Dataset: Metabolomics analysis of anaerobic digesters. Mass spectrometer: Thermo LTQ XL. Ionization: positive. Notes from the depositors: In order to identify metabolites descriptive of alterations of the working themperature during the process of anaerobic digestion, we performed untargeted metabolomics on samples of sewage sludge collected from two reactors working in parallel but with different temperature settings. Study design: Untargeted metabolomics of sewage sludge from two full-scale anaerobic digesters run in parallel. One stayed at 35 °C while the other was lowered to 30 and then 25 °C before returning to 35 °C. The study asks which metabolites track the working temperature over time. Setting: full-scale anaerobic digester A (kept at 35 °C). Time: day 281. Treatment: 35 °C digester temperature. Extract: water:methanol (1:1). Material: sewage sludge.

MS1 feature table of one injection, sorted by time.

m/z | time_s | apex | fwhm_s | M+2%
122.964 | 629 | 2.5e4 | 8 | -
450.649 | 629 | 2.3e4 | 6 | -
212.087 | 629 | 1.9e4 | 20 | -
308.088 | 629 | 1.9e4 | 7 | -
96.922 | 629 | 1.9e4 | 5 | -
366.054 | 629 | 1.7e4 | 5 | -
325.073 | 630 | 5.8e4 | 4 | -
308.103 | 630 | 2.0e4 | 6 | -
140.068 | 631 | 2.4e5 | 4 | -
347.032 | 631 | 1.1e5 | 8 | -
156.042 | 631 | 5.2e4 | 6 | -
568.175 | 631 | 4.2e4 | 4 | -
146.094 | 631 | 3.0e4 | 24 | -
310.099 | 631 | 2.0e4 | 11 | -
406.073 | 631 | 2.0e4 | 10 | -
106.971 | 631 | 1.9e4 | 15 | -
268.189 | 631 | 1.5e4 | 7 | -
311.095 | 631 | 1.4e4 | 4 | -
277.062 | 631 | 1.2e5 | 10 | -
299.044 | 631 | 9.0e4 | 15 | -
226.988 | 632 | 3.5e4 | 8 | -
507.328 | 632 | 2.6e4 | 16 | -
180.987 | 632 | 2.2e4 | 6 | -
369.014 | 633 | 3.6e4 | 9 | -
463.302 | 633 | 2.5e4 | 8 | -
204.967 | 633 | 1.9e4 | 13 | -
463.050 | 633 | 1.4e4 | 5 | -
104.985 | 634 | 4.2e4 | 16 | -
104.975 | 634 | 3.2e4 | 14 | -
590.159 | 634 | 2.6e4 | 16 | -
82.945 | 634 | 2.4e4 | 8 | -
239.113 | 635 | 4.5e4 | 8 | -
239.097 | 635 | 3.4e4 | 11 | -
261.096 | 635 | 2.5e4 | 15 | -
187.998 | 636 | 2.4e5 | 6 | -
187.002 | 636 | 5.4e4 | 12 | -
543.150 | 636 | 4.9e4 | 7 | -
331.081 | 636 | 4.8e4 | 10 | -
240.103 | 636 | 2.9e4 | 16 | -
262.084 | 636 | 1.5e4 | 11 | -
499.186 | 637 | 5.5e4 | 9 | -
521.168 | 637 | 4.8e4 | 6 | -
477.205 | 637 | 4.1e4 | 9 | -
341.029 | 637 | 3.6e4 | 8 | -
625.154 | 637 | 2.4e4 | 7 | -
672.163 | 637 | 1.4e4 | 8 | -
529.079 | 638 | 1.4e5 | 12 | -
186.985 | 638 | 4.0e4 | 23 | -
381.047 | 638 | 3.4e4 | 18 | -
186.982 | 638 | 2.8e4 | 11 | -
387.055 | 638 | 2.4e4 | 7 | -
140.068 | 638 | 1.1e5 | 22 | -
269.003 | 638 | 9.7e4 | 28 | -
186.991 | 638 | 9.3e4 | 9 | -
187.007 | 638 | 2.9e4 | 40 | -
447.076 | 639 | 2.7e5 | 14 | -
64.015 | 639 | 1.4e5 | 8 | -
611.082 | 639 | 6.4e4 | 14 | -
64.030 | 639 | 3.0e4 | 6 | -
286.970 | 639 | 2.0e4 | 4 | -
392.095 | 639 | 1.3e4 | 10 | -
413.085 | 640 | 1.5e4 | 7 | -
271.003 | 641 | 5.7e4 | 30 | -
186.982 | 641 | 3.0e4 | 30 | -
186.973 | 641 | 2.4e4 | 10 | -
310.100 | 642 | 2.4e4 | 7 | -
187.003 | 643 | 7.7e4 | 4 | -
105.007 | 643 | 7.4e4 | 14 | -
186.987 | 643 | 6.5e4 | 12 | -
268.986 | 643 | 4.1e4 | 10 | -
269.012 | 643 | 3.5e4 | 28 | -
448.981 | 643 | 2.9e4 | 7 | -
375.251 | 643 | 1.8e4 | 8 | -
597.010 | 644 | 1.6e5 | 18 | -
448.979 | 644 | 5.2e4 | 47 | -
693.087 | 644 | 3.6e4 | 16 | -
246.951 | 644 | 3.5e4 | 40 | -
351.010 | 644 | 1.8e4 | 6 | -
93.808 | 644 | 1.7e4 | 46 | -
105.242 | 644 | 1.5e4 | 6 | -
352.005 | 645 | 1.4e5 | 27 | -
331.081 | 645 | 3.5e4 | 7 | -
82.945 | 645 | 3.2e4 | 13 | -
508.991 | 645 | 3.1e4 | 16 | -
351.011 | 645 | 1.7e4 | 11 | -
106.996 | 645 | 7.5e4 | 19 | -
88.076 | 645 | 3.2e4 | 7 | -
121.974 | 645 | 1.7e4 | 6 | -
104.977 | 646 | 8.0e4 | 13 | -
105.023 | 646 | 8.0e4 | 6 | -
325.073 | 646 | 4.9e4 | 21 | -
106.997 | 646 | 4.6e4 | 9 | -
268.983 | 646 | 4.1e4 | 17 | -
187.032 | 646 | 3.0e4 | 19 | -
64.010 | 646 | 2.9e4 | 3 | -
598.014 | 646 | 2.6e4 | 17 | -
283.048 | 646 | 2.4e4 | 10 | -
82.026 | 647 | 8.1e4 | 23 | -
679.015 | 647 | 7.1e4 | 19 | -
268.979 | 647 | 3.6e4 | 24 | -
64.023 | 647 | 3.2e4 | 8 | -
761.019 | 647 | 2.8e4 | 21 | -
61.310 | 647 | 2.2e4 | 33 | -
268.976 | 648 | 4.9e4 | 12 | -
268.988 | 648 | 3.2e4 | 30 | -
65.013 | 648 | 2.2e4 | 31 | -
187.017 | 648 | 1.6e4 | 7 | -
104.996 | 649 | 9.4e4 | 5 | -
105.023 | 649 | 7.2e4 | 4 | -
162.951 | 649 | 5.7e4 | 30 | -
530.981 | 649 | 2.8e4 | 18 | -
326.065 | 649 | 2.7e4 | 14 | -
146.019 | 650 | 3.2e5 | 24 | -
269.006 | 650 | 7.8e4 | 24 | -
128.953 | 650 | 7.1e4 | 48 | -
186.987 | 650 | 6.7e4 | 10 | -
331.081 | 650 | 4.2e4 | 4 | -
426.988 | 650 | 3.8e4 | 18 | -
187.006 | 650 | 2.3e4 | 5 | -
308.089 | 650 | 1.9e4 | 8 | -
66.149 | 650 | 1.9e4 | 70 | -
268.871 | 650 | 1.6e4 | 21 | -
460.119 | 650 | 1.4e4 | 7 | -
186.992 | 651 | 1.3e5 | 16 | -
187.003 | 651 | 5.9e4 | 11 | -
516.011 | 651 | 5.6e4 | 23 | -
268.935 | 651 | 1.9e4 | 16 | -
270.002 | 651 | 3.6e5 | 30 | -
80.948 | 651 | 1.5e5 | 49 | -
326.957 | 651 | 3.9e4 | 32 | -
82.945 | 651 | 3.7e4 | 5 | -
680.019 | 651 | 2.0e4 | 14 | -
244.954 | 652 | 1.4e5 | 28 | -
105.008 | 652 | 7.2e4 | 4 | -
353.006 | 652 | 2.9e4 | 18 | -
226.988 | 653 | 7.5e4 | 44 | -
292.960 | 653 | 5.2e4 | 44 | -
186.982 | 653 | 2.5e4 | 9 | -
285.975 | 654 | 2.2e4 | 63 | -
374.963 | 655 | 2.8e4 | 41 | -
166.017 | 655 | 2.8e4 | 24 | -
186.979 | 655 | 2.7e4 | 16 | -
490.963 | 655 | 1.9e4 | 27 | -
104.976 | 656 | 5.8e4 | 8 | -
142.938 | 657 | 2.8e5 | 3 | -
164.948 | 657 | 2.7e4 | 39 | -
187.009 | 657 | 2.5e4 | 10 | -
410.930 | 658 | 5.0e4 | 12 | -
219.017 | 658 | 1.7e4 | 6 | -
325.073 | 658 | 3.5e4 | 10 | -
658.090 | 658 | 1.9e4 | 16 | -
246.924 | 659 | 1.6e5 | 12 | -
187.004 | 659 | 3.9e4 | 9 | -
330.060 | 659 | 1.8e4 | 17 | -
310.099 | 659 | 1.6e4 | 12 | -
142.938 | 660 | 3.6e5 | 6 | -
164.920 | 660 | 2.2e5 | 14 | -
246.952 | 660 | 3.6e4 | 10 | -
408.960 | 660 | 3.2e4 | 37 | -
105.008 | 660 | 3.1e4 | 9 | -
344.901 | 660 | 1.9e4 | 10 | -
105.003 | 660 | 1.8e4 | 14 | -
107.967 | 660 | 1.5e4 | 15 | -
222.879 | 660 | 1.5e4 | 4 | -
158.996 | 660 | 1.4e4 | 6 | -
224.942 | 660 | 1.2e4 | 10 | -
328.927 | 661 | 1.0e5 | 13 | -
82.945 | 661 | 3.7e4 | 17 | -
332.074 | 661 | 3.7e4 | 12 | -
262.898 | 661 | 2.3e4 | 17 | -
574.935 | 661 | 1.7e4 | 10 | -
105.015 | 661 | 1.1e4 | 8 | -
186.991 | 662 | 1.1e5 | 10 | -
258.131 | 662 | 3.2e4 | 4 | -
453.083 | 662 | 2.0e4 | 12 | -
304.882 | 662 | 1.6e4 | 12 | -
194.596 | 662 | 1.5e4 | 10 | -
104.994 | 663 | 1.7e5 | 3 | -
326.067 | 663 | 3.6e4 | 13 | -
165.113 | 663 | 2.4e4 | 17 | -
269.014 | 663 | 1.7e4 | 6 | -
186.991 | 664 | 6.9e4 | 7 | -
258.131 | 664 | 5.6e4 | 6 | -
180.894 | 664 | 2.4e4 | 19 | -
524.623 | 664 | 1.5e4 | 12 | -
198.185 | 664 | 1.3e4 | 10 | -
144.934 | 664 | 1.2e4 | 9 | -
366.976 | 665 | 1.2e5 | 61 | -
344.985 | 665 | 1.0e5 | 73 | -
186.999 | 665 | 7.3e4 | 19 | -
492.933 | 665 | 2.8e4 | 17 | -
331.081 | 665 | 5.3e4 | 37 | -
413.085 | 665 | 3.2e4 | 22 | -
551.356 | 665 | 2.1e4 | 15 | -
82.026 | 666 | 6.3e4 | 24 | -
62.981 | 666 | 3.6e4 | 10 | -
156.042 | 666 | 3.6e4 | 10 | -
484.122 | 666 | 1.6e4 | 17 | -
105.042 | 667 | 4.0e5 | 4 | -
595.198 | 667 | 2.2e4 | 38 | -
